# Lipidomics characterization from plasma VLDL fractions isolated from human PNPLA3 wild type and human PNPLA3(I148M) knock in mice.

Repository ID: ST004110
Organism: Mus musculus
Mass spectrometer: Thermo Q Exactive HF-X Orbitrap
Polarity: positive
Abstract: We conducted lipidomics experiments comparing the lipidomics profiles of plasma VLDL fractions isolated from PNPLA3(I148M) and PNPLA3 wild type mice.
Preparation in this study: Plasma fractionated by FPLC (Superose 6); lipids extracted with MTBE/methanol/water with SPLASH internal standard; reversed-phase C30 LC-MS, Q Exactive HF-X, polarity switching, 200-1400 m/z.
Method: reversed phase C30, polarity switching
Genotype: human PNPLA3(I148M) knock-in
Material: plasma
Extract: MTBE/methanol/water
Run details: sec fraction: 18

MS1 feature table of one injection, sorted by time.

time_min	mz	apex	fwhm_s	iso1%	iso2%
25.40	340.209	2.6e5	13	-	-
25.40	322.198	2.6e5	12	-	-
25.40	296.208	2.5e5	11	-	-
25.40	337.138	2.4e5	4	-	-
25.40	297.228	2.4e5	15	-	-
25.40	205.108	2.4e5	11	-	-
25.40	262.166	2.4e5	10	-	-
25.40	350.193	2.3e5	11	-	-
25.40	363.213	2.3e5	11	-	-
25.40	257.197	2.2e5	11	-	-
25.40	247.104	2.1e5	26	-	-
25.40	222.171	2.0e5	16	-	-
25.40	333.166	1.9e5	4	-	-
25.40	296.183	1.9e5	17	-	-
25.40	302.234	1.7e5	11	-	-
25.41	352.208	3.5e5	9	-	-
25.41	412.318	3.4e5	8	-	-
25.41	349.198	3.4e5	10	-	-
25.41	242.172	2.9e5	11	-	-
25.41	319.187	2.6e5	11	-	-
25.41	393.236	2.6e5	7	-	-
25.41	421.230	2.5e5	6	-	-
25.41	278.234	2.2e5	8	-	-
25.41	366.225	2.2e5	10	-	-
25.41	334.198	1.9e5	11	-	-
25.41	207.087	1.8e5	5	-	-
25.43	347.255	4.5e5	14	-	-
25.43	230.186	4.0e5	10	-	-
25.43	213.207	3.3e5	14	-	-
25.43	205.075	3.1e5	14	-	-
25.43	309.239	2.9e5	24	-	-
25.43	305.245	2.8e5	15	-	-
25.43	339.250	2.4e5	18	-	-
25.43	303.193	2.4e5	12	-	-
25.43	299.208	2.1e5	10	-	-
25.43	417.333	1.7e5	4	-	-
25.44	242.198	4.9e5	10	-	-
25.44	301.223	4.6e5	10	-	-
25.44	228.146	3.8e5	27	-	-
25.44	403.318	3.2e5	16	-	-
